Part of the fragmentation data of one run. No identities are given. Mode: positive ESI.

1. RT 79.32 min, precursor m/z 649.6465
161.1978 ... 944, 169.0203 ... 762, 183.1691 ... 741, 197.2444 ... 842, 225.1646 ... 1422, 239.2903 ... 806
265.1375 ... 425, 300.3150 ... 1035, 309.3008 ... 974, 319.6921 ... 513, 337.2497 ... 1430, 338.3201 ... 504
343.3495 ... 491, 346.6638 ... 615, 347.3557 ... 537, 367.3369 ... 502, 369.4295 ... 638, 375.3957 ... 2053
376.3592 ... 419, 393.4520 ... 3610, 407.2685 ... 440, 411.2708 ... 728, 478.4193 ... 563, 497.6069 ... 601
519.4095 ... 1599, 548.4448 ... 1072, 589.8194 ... 425, 593.4053 ... 3331, 607.6870 ... 639, 614.5936 ... 1265
619.6093 ... 910, 631.6754 ... 10000, 632.6205 ... 5616, 641.3843 ... 463

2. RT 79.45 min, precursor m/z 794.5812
184.1038 ... 4546, 439.4941 ... 468, 457.1688 ... 851, 495.4970 ... 2015, 509.5776 ... 1196, 521.5536 ... 4036
522.4595 ... 630, 523.5441 ... 9966, 535.5411 ... 1852, 537.5146 ... 2239, 538.4088 ... 699, 549.5539 ... 2954
551.6226 ... 1240, 563.5515 ... 470, 577.5819 ... 887, 653.5812 ... 10000, 735.5388 ... 6553, 759.4996 ... 448
777.0974 ... 1166, 777.8770 ... 1130

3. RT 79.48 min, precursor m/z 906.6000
287.2706 ... 2219, 300.7955 ... 1228, 427.4370 ... 728, 523.6394 ... 948, 561.6380 ... 1079, 577.6631 ... 998
579.6356 ... 1169, 605.5401 ... 10000, 607.6990 ... 2534, 622.7612 ... 963, 626.7576 ... 538, 632.6780 ... 411
645.5728 ... 554, 646.6701 ... 445, 648.4670 ... 542, 649.7057 ... 515, 682.4169 ... 658, 715.1859 ... 673
747.6633 ... 433, 761.7744 ... 525, 770.7571 ... 1561, 782.4876 ... 420, 784.6847 ... 1256, 819.6955 ... 480
821.6928 ... 6411, 846.5173 ... 452, 847.8628 ... 2537, 871.8162 ... 1635, 888.8857 ... 1876, 889.8295 ... 2062

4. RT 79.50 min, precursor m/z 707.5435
184.0379 ... 10000, 185.0069 ... 2125, 283.2491 ... 461, 453.4421 ... 425, 561.6659 ... 748, 580.4265 ... 706
581.4129 ... 644, 592.4292 ... 761, 664.3716 ... 1212, 689.4333 ... 2161, 690.5088 ... 805, 698.6367 ... 437

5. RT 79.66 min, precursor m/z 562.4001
178.0275 ... 974, 204.1180 ... 1284, 220.2209 ... 1344, 227.1885 ... 1334, 237.1995 ... 838, 238.1738 ... 1110
278.3308 ... 1049, 282.2839 ... 1390, 291.2252 ... 925, 293.1617 ... 943, 295.2675 ... 837, 300.2105 ... 1669
303.1494 ... 1740, 310.2654 ... 1112, 321.3604 ... 940, 325.2502 ... 1069, 338.4065 ... 989, 342.0991 ... 998
349.2178 ... 1647, 353.6791 ... 1179, 406.2359 ... 1182, 408.2153 ... 1341, 416.4002 ... 1713, 427.2864 ... 1191
450.0984 ... 1093, 472.2574 ... 1671, 485.3751 ... 1513, 494.4384 ... 1178, 502.5830 ... 2830, 526.6341 ... 2489
527.4370 ... 3198, 534.4063 ... 1497, 544.4370 ... 10000, 545.3762 ... 6542, 546.5394 ... 2057, 553.4620 ... 1294

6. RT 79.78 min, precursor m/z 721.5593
184.0907 ... 9175, 185.1328 ... 1271, 469.1160 ... 548, 542.5209 ... 585, 559.4797 ... 479, 563.5501 ... 585
578.4383 ... 882, 580.4507 ... 646, 594.6763 ... 597, 595.3851 ... 9907, 596.4865 ... 2048, 597.6234 ... 1508
606.4394 ... 10000, 608.4268 ... 416, 615.5584 ... 915, 616.6011 ... 420, 617.6362 ... 507, 620.5503 ... 587
661.5148 ... 6885, 665.4561 ... 535, 667.6646 ... 632, 680.9125 ... 561, 703.3533 ... 1656, 704.4269 ... 9243

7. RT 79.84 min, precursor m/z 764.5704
183.9819 ... 3899, 309.3026 ... 515, 378.3605 ... 3052, 387.3734 ... 2800, 465.3887 ... 955, 468.3972 ... 516
478.3020 ... 910, 479.5156 ... 464, 493.4311 ... 2242, 507.5004 ... 952, 510.2316 ... 731, 519.5694 ... 1164
521.4900 ... 2976, 523.5649 ... 544, 541.2739 ... 572, 543.5352 ... 675, 549.6509 ... 621, 559.2393 ... 542
579.5914 ... 1567, 618.5624 ... 818, 623.5896 ... 10000, 640.6559 ... 1245, 657.4825 ... 534, 661.9171 ... 906
663.5446 ... 1028, 666.4915 ... 800, 677.5046 ... 894, 687.6346 ... 490, 690.3049 ... 784, 704.4811 ... 562
705.5682 ... 3960, 716.7000 ... 694, 721.6719 ... 735, 722.6703 ... 523, 746.7732 ... 5459, 747.6693 ... 1338

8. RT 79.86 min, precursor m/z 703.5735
184.0254 ... 10000, 340.2984 ... 437, 364.3088 ... 1411, 365.2656 ... 1996, 605.5243 ... 607, 685.5824 ... 2411

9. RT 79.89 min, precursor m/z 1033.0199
287.0251 ... 670, 411.1658 ... 1011, 537.2309 ... 869, 545.5393 ... 803, 569.1488 ... 3193, 576.6065 ... 1315
635.7248 ... 869, 675.7104 ... 1283, 676.5391 ... 937, 732.9328 ... 900, 773.8872 ... 462, 776.8464 ... 2241
881.6848 ... 1398, 897.6678 ... 1675, 932.8218 ... 482, 947.6155 ... 10000, 948.7007 ... 1920, 951.5740 ... 1153
999.6750 ... 1339, 1002.1140 ... 1945, 1014.3724 ... 1499, 1015.1146 ... 1289, 1015.9629 ... 3804

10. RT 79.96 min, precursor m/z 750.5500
266.2747 ... 452, 359.2827 ... 562, 361.2474 ... 2120, 364.2200 ... 10000, 365.2902 ... 749, 387.2593 ... 4529
390.2621 ... 8730, 392.2879 ... 2117, 609.5516 ... 1731, 626.6191 ... 543, 707.4497 ... 602, 732.5983 ... 2927

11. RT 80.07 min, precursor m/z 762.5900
184.0102 ... 10000, 184.9921 ... 2031, 186.0293 ... 1239, 378.2372 ... 656, 385.3752 ... 408, 577.6106 ... 1288
745.7405 ... 550, 762.5809 ... 810

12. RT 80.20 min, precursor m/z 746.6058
184.0241 ... 9634, 605.5532 ... 10000, 703.5272 ... 1327

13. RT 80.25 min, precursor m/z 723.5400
359.2667 ... 405, 364.2818 ... 1492, 597.3945 ... 721, 599.6037 ... 10000, 608.4645 ... 431, 625.6317 ... 659
664.5885 ... 1277, 685.4979 ... 403, 705.5607 ... 908, 706.5912 ... 2524

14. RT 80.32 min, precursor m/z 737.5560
184.1552 ... 947, 185.0116 ... 950, 263.2343 ... 10000, 319.2590 ... 1117, 339.3029 ... 634, 361.2159 ... 676
411.7311 ... 1145, 451.5431 ... 586, 457.3436 ... 847, 466.4832 ... 827, 475.3541 ... 3367, 481.4380 ... 652
498.3176 ... 642, 519.2843 ... 1224, 547.5095 ... 768, 559.3853 ... 658, 583.6705 ... 1115, 591.7070 ... 2495
597.5866 ... 656, 601.5850 ... 1071, 608.5226 ... 909, 611.3055 ... 1325, 613.5253 ... 1644, 622.6283 ... 895
639.6807 ... 882, 646.6111 ... 895, 651.9516 ... 789, 661.1875 ... 610, 663.4905 ... 6279, 664.3957 ... 1610
677.4867 ... 904, 681.4318 ... 621, 686.6902 ... 1182, 691.3743 ... 1417, 717.1040 ... 1585, 719.5469 ... 1950

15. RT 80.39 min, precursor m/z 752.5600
361.2221 ... 2659, 364.2366 ... 1609, 365.3375 ... 408, 389.3238 ... 959, 392.2546 ... 10000, 611.5934 ... 1108
709.5762 ... 401, 734.5869 ... 1989

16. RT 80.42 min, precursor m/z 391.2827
89.0832 ... 767, 113.0871 ... 7959, 133.0376 ... 1027, 149.0414 ... 7070, 166.9715 ... 2394, 193.0570 ... 437
195.0900 ... 2446, 251.0826 ... 577, 261.1752 ... 8076, 277.1160 ... 675, 279.1456 ... 10000, 285.2928 ... 1669
293.2601 ... 691, 294.3643 ... 1938, 296.2983 ... 452, 317.2611 ... 406, 329.2013 ... 538

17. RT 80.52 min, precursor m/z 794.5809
183.9878 ... 4966, 185.1413 ... 491, 457.3581 ... 458, 459.3312 ... 847, 495.5120 ... 922, 509.5300 ... 1562
520.7032 ... 632, 521.4796 ... 4202, 522.4986 ... 813, 523.5546 ... 8857, 535.5242 ... 2482, 537.6066 ... 1467
549.6183 ... 3887, 551.5895 ... 1619, 577.6910 ... 663, 611.6182 ... 681, 653.5619 ... 10000, 735.5275 ... 6162
736.5302 ... 863, 759.9375 ... 420, 777.1129 ... 1754, 777.8646 ... 462

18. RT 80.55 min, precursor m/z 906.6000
184.0367 ... 623, 280.0250 ... 531, 282.9898 ... 497, 286.9796 ... 1890, 288.0520 ... 1146, 309.2966 ... 843
349.4179 ... 691, 441.2316 ... 687, 545.5106 ... 1707, 577.5328 ... 799, 603.6427 ... 1163, 605.6819 ... 10000
606.4960 ... 1900, 607.6604 ... 9902, 623.4268 ... 1159, 624.4331 ... 3241, 633.6198 ... 3807, 646.5482 ... 2956
648.4644 ... 551, 649.6420 ... 542, 663.7256 ... 903, 697.4307 ... 574, 747.4722 ... 1374, 754.3309 ... 663
759.3472 ... 1379, 770.6636 ... 1928, 774.5784 ... 1063, 782.7650 ... 1325, 788.6936 ... 704, 789.9811 ... 726
808.5337 ... 1066, 821.5635 ... 8415, 835.9648 ... 936, 847.5499 ... 823, 888.7444 ... 1588, 889.9357 ... 3054

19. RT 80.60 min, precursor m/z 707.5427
184.0298 ... 10000, 185.0329 ... 1702, 314.8079 ... 550, 415.2504 ... 573, 581.4341 ... 1747, 584.9042 ... 410
609.5239 ... 449, 628.4333 ... 490, 647.6497 ... 655, 660.8450 ... 641, 663.1473 ... 617, 689.9548 ... 1350
695.7598 ... 539

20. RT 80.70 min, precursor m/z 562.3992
253.2511 ... 497, 256.2306 ... 441, 257.1716 ... 432, 265.3286 ... 424, 279.2928 ... 1318, 288.3228 ... 1549
289.2618 ... 801, 290.1688 ... 401, 311.3314 ... 643, 321.6857 ... 613, 371.2954 ... 512, 395.4216 ... 625
401.7319 ... 717, 408.3326 ... 541, 457.2500 ... 675, 464.2820 ... 858, 475.3881 ... 1608, 485.4219 ... 528
502.3303 ... 555, 517.5132 ... 1091, 520.5269 ... 628, 521.4246 ... 448, 526.5364 ... 1855, 527.2535 ... 568
544.4615 ... 10000, 545.3834 ... 3137, 553.3862 ... 977

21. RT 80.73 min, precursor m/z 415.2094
119.0484 ... 10000, 127.0112 ... 1021, 133.0988 ... 737, 277.1421 ... 781, 279.1330 ... 619, 295.0941 ... 2932
397.2885 ... 525

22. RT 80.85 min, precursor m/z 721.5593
184.0026 ... 5356, 184.9379 ... 1903, 429.2888 ... 412, 461.3297 ... 444, 469.3532 ... 1168, 580.4719 ... 919
595.3355 ... 10000, 596.4252 ... 733, 597.5604 ... 2976, 605.2572 ... 495, 606.4797 ... 5786, 623.7244 ... 475
637.7039 ... 463, 661.5687 ... 5835, 665.6988 ... 708, 703.9377 ... 2595, 704.5599 ... 3579, 707.2019 ... 483
713.6745 ... 418

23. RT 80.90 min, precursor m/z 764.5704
184.0891 ... 2334, 378.3793 ... 809, 379.4602 ... 466, 387.3354 ... 1113, 408.3699 ... 453, 467.7075 ... 632
493.4534 ... 2632, 519.5444 ... 643, 521.5081 ... 628, 547.4691 ... 952, 579.5857 ... 672, 623.5680 ... 10000
624.5871 ... 464, 705.5793 ... 1384, 721.5181 ... 547, 746.7445 ... 2081, 747.6619 ... 1174

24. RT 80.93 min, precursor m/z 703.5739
183.9910 ... 10000, 364.3459 ... 1168, 365.1906 ... 1316, 605.5231 ... 818, 685.5762 ... 2686, 695.0734 ... 550
703.5786 ... 905

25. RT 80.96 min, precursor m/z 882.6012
184.0250 ... 755, 283.0447 ... 5761, 285.0073 ... 746, 286.9879 ... 5292, 297.3469 ... 1840, 512.7571 ... 903
525.6469 ... 702, 550.4848 ... 1131, 563.5853 ... 2760, 577.5660 ... 2067, 579.7030 ... 1873, 581.6363 ... 4198
582.6871 ... 2008, 583.7131 ... 1518, 594.7610 ... 1866, 599.5703 ... 6165, 600.6625 ... 2266, 601.5898 ... 2898
607.6794 ... 1633, 621.7245 ... 4518, 622.5533 ... 10000, 623.6165 ... 6836, 625.7530 ... 3629, 626.6035 ... 2016
628.4700 ... 1902, 719.6920 ... 1638, 746.6172 ... 1052, 751.1699 ... 985, 762.6618 ... 1000, 779.5168 ... 658
795.5934 ... 2547, 797.6343 ... 7141, 798.7062 ... 900, 838.8915 ... 1289, 864.7393 ... 2934, 865.9979 ... 1681

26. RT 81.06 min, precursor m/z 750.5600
359.1901 ... 790, 361.3036 ... 1552, 364.2448 ... 10000, 365.3233 ... 1033, 387.2465 ... 4634, 390.2520 ... 6211
392.2583 ... 1591, 609.6254 ... 1434, 626.5610 ... 856, 707.6235 ... 614, 732.6182 ... 3474

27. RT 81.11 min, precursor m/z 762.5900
184.0168 ... 10000, 184.9718 ... 2155, 186.0110 ... 723, 577.5715 ... 2036, 621.6024 ... 524

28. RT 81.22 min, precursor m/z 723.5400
263.1709 ... 443, 364.3881 ... 2434, 365.2887 ... 1449, 385.8453 ... 645, 596.3119 ... 510, 597.5439 ... 1544
599.5564 ... 10000, 607.6075 ... 425, 625.6745 ... 612, 663.6204 ... 762, 664.6014 ... 1677, 674.6788 ... 506
705.9452 ... 1890, 706.5764 ... 3276

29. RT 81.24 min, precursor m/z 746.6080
184.0360 ... 9756, 605.5807 ... 10000, 703.5305 ... 2065, 728.6069 ... 518

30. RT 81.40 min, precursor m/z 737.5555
155.1156 ... 1907, 211.0889 ... 3059, 245.1042 ... 1690, 301.2149 ... 4046, 303.3416 ... 1877, 339.4007 ... 2186
379.3750 ... 2489, 383.3464 ... 2300, 428.3376 ... 1896, 446.0238 ... 3576, 451.4574 ... 1493, 465.3782 ... 3595
475.3602 ... 6427, 480.4273 ... 3057, 494.5007 ... 1695, 519.2260 ... 7532, 520.3906 ... 1854, 522.5410 ... 3112
542.3286 ... 2236, 591.6497 ... 4475, 594.6654 ... 2004, 601.9084 ... 1856, 611.4519 ... 5003, 613.6892 ... 4062
618.5100 ... 3167, 625.5747 ... 1988, 639.7832 ... 2784, 663.5784 ... 10000, 666.6622 ... 2693, 676.7912 ... 2601
693.6673 ... 5280, 701.6291 ... 1558, 702.6024 ... 1683, 719.6094 ... 7957, 720.6708 ... 4143, 721.6493 ... 7223

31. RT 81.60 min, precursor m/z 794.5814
184.0237 ... 4824, 198.9671 ... 920, 437.2667 ... 643, 457.4070 ... 611, 459.3168 ... 1305, 495.5729 ... 1932
507.6805 ... 408, 509.5034 ... 619, 521.4978 ... 4592, 522.6620 ... 822, 523.5620 ... 7275, 525.1964 ... 406
535.5594 ... 1066, 537.6041 ... 2021, 547.6412 ... 440, 549.5491 ... 3423, 551.5710 ... 1837, 611.7090 ... 453
653.6772 ... 10000, 654.7230 ... 516, 659.2759 ... 686, 735.6491 ... 5762, 736.7070 ... 526, 776.7827 ... 931
777.7197 ... 1271

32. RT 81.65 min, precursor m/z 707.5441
184.0577 ... 10000, 185.0393 ... 2050, 267.1955 ... 436, 339.2110 ... 715, 399.2363 ... 651, 447.2906 ... 410
561.4822 ... 665, 564.7023 ... 548, 567.2653 ... 713, 580.5324 ... 615, 581.3868 ... 1377, 583.6323 ... 1002
592.5506 ... 1298, 606.4454 ... 1122, 623.1535 ... 410, 679.4276 ... 821, 689.6472 ... 1215, 690.6421 ... 690

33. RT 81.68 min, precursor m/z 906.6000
279.9191 ... 438, 286.9773 ... 2296, 373.3192 ... 583, 577.6002 ... 450, 578.5890 ... 741, 579.5256 ... 759
604.7728 ... 449, 605.5972 ... 5381, 606.7464 ... 1803, 607.4737 ... 1552, 624.6422 ... 761, 626.7234 ... 1163
627.6913 ... 729, 645.4335 ... 516, 646.5023 ... 2620, 647.6464 ... 692, 650.3820 ... 897, 665.2072 ... 462
688.4682 ... 1039, 754.6707 ... 447, 761.6944 ... 986, 775.6112 ... 1672, 779.7745 ... 473, 802.7480 ... 429
804.5270 ... 695, 806.5979 ... 720, 811.7010 ... 572, 821.6371 ... 10000, 846.3750 ... 863, 847.7590 ... 930
873.9281 ... 555, 889.5545 ... 1636

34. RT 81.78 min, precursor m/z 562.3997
189.1938 ... 810, 221.0218 ... 993, 253.2789 ... 440, 255.2670 ... 692, 256.2834 ... 1401, 261.2918 ... 482
277.2342 ... 936, 283.3101 ... 644, 307.2741 ... 419, 312.2248 ... 1515, 334.1928 ... 460, 372.1158 ... 1362
405.1022 ... 1250, 439.3549 ... 1278, 447.4332 ... 1111, 458.7910 ... 532, 462.5134 ... 550, 475.0183 ... 1558
521.8649 ... 1511, 526.5602 ... 1788, 527.3768 ... 3167, 535.2352 ... 1016, 544.5302 ... 5898, 545.5053 ... 10000
554.2459 ... 1182

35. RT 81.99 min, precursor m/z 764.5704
184.0505 ... 2781, 186.1369 ... 526, 233.2511 ... 453, 283.0843 ... 487, 313.3362 ... 415, 378.2372 ... 1191
379.3743 ... 458, 463.2906 ... 433, 507.4313 ... 708, 521.7230 ... 880, 523.4206 ... 439, 533.3312 ... 557
546.5894 ... 471, 549.7272 ... 523, 564.3412 ... 425, 623.6286 ... 10000, 624.7026 ... 640, 629.8122 ... 685
663.5136 ... 1083, 679.8292 ... 408, 705.4858 ... 1246, 706.4901 ... 486, 721.7308 ... 645, 728.9901 ... 433
746.7401 ... 2603, 747.8362 ... 941

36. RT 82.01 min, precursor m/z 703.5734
184.0072 ... 10000, 364.2242 ... 1263, 365.2725 ... 1693, 605.5081 ... 533, 685.6483 ... 1271

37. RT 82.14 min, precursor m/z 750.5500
361.3191 ... 1274, 364.2299 ... 10000, 365.2673 ... 724, 387.3536 ... 4077, 390.2560 ... 5591, 392.2745 ... 1683
609.6138 ... 1692, 626.5386 ... 472, 707.5955 ... 1041, 732.6510 ... 2267

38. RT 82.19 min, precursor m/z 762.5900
184.0155 ... 10000, 184.9901 ... 2209, 186.1020 ... 1022, 378.3368 ... 847, 577.5404 ... 1390

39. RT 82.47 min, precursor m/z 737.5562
163.9407 ... 472, 184.0492 ... 666, 213.0938 ... 856, 219.2143 ... 1147, 223.1462 ... 438, 259.2807 ... 414
263.3212 ... 10000, 304.3258 ... 484, 335.0781 ... 651, 350.2300 ... 510, 359.2703 ... 845, 475.2714 ... 853
484.3077 ... 620, 519.7327 ... 825, 529.5759 ... 509, 565.2759 ... 438, 596.6219 ... 603, 601.5091 ... 1669
608.6367 ... 406, 613.5255 ... 2386, 621.3546 ... 555, 663.4988 ... 4478, 664.3755 ... 840, 677.3387 ... 562
693.5724 ... 557, 695.5186 ... 772, 719.6832 ... 2462, 720.5834 ... 1192

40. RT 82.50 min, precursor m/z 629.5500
271.3146 ... 796, 289.2567 ... 736, 341.2946 ... 10000, 342.2732 ... 3132, 343.2834 ... 2185, 345.2556 ... 1926
611.7521 ... 420

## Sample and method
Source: Homo sapiens
MS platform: LTQ Orbitrap Velos
Preparation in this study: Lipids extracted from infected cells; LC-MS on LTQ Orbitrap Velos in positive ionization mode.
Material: cells
Dose: MOI 5
Time: 0 h post-infection
Strain: 2B4
Method: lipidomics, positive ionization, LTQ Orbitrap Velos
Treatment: icSARS-CoV infection
Dataset: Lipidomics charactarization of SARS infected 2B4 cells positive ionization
